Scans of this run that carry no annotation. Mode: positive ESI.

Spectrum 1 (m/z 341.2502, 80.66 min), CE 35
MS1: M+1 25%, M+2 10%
323.206, 1.00
247.291, 0.05
121.022, 0.03
135.067, 0.03
305.305, 0.03
109.053, 0.02
149.128, 0.02
245.188, 0.02

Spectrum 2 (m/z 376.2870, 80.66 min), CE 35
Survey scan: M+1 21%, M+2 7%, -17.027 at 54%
320.197, 1.00
358.060, 0.60
319.334, 0.59
359.141, 0.31
341.120, 0.27
340.415, 0.26
151.128, 0.22
327.340, 0.19
354.273, 0.11
244.829, 0.10

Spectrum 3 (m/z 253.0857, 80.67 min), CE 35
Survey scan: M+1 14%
150.916, 1.00
235.090, 0.33
197.042, 0.29
238.168, 0.18
195.015, 0.13
217.188, 0.12
128.976, 0.10
123.059, 0.07
207.056, 0.07
181.973, 0.05

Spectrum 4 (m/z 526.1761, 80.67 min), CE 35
466.281, 1.00
508.210, 1.00
517.746, 0.90
507.535, 0.88
509.271, 0.79
352.330, 0.77
392.247, 0.70
452.399, 0.57
498.268, 0.55
391.376, 0.51

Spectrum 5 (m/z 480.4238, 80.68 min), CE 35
462.167, 1.00
462.784, 0.47
271.813, 0.42
420.381, 0.40
191.175, 0.29
463.493, 0.27
444.899, 0.26
365.106, 0.24
213.035, 0.21
386.725, 0.21

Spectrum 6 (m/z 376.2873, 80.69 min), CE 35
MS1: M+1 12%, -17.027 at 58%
320.087, 1.00
358.331, 0.62
359.128, 0.21
341.258, 0.19
318.935, 0.18
340.347, 0.14
150.875, 0.12
343.973, 0.11
169.218, 0.08
264.078, 0.08

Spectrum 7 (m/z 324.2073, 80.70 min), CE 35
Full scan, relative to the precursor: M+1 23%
268.109, 1.00
212.149, 0.03

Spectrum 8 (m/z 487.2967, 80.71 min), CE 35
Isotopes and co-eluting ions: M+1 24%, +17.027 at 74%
432.084, 1.00
376.315, 0.18
375.276, 0.14
470.363, 0.04
464.247, 0.02

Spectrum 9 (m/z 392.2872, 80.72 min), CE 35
148.949, 1.00
166.958, 0.62
374.429, 0.58
149.996, 0.41
279.973, 0.36
363.956, 0.36
342.937, 0.19
375.208, 0.17
346.359, 0.11
373.770, 0.11

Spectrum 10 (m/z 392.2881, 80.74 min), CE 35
374.410, 1.00
148.971, 0.98
150.015, 0.26
260.764, 0.26
375.136, 0.23
167.852, 0.19
383.312, 0.17
261.906, 0.17
342.961, 0.15
357.036, 0.14

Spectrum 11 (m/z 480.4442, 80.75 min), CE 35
462.292, 1.00
463.319, 0.74
423.110, 0.38
444.950, 0.32
422.197, 0.30
420.416, 0.25
308.061, 0.23
376.375, 0.23
406.397, 0.21
276.144, 0.20

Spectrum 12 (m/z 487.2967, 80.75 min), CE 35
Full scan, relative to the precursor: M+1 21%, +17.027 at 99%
432.248, 1.00
376.230, 0.26
431.204, 0.22
375.220, 0.12
442.098, 0.06
452.706, 0.03
407.298, 0.02

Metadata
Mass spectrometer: LTQ-FT (Thermo Fisher Scientific)
Sample: blank or medium control
Study: LC-MS analysis of parsley
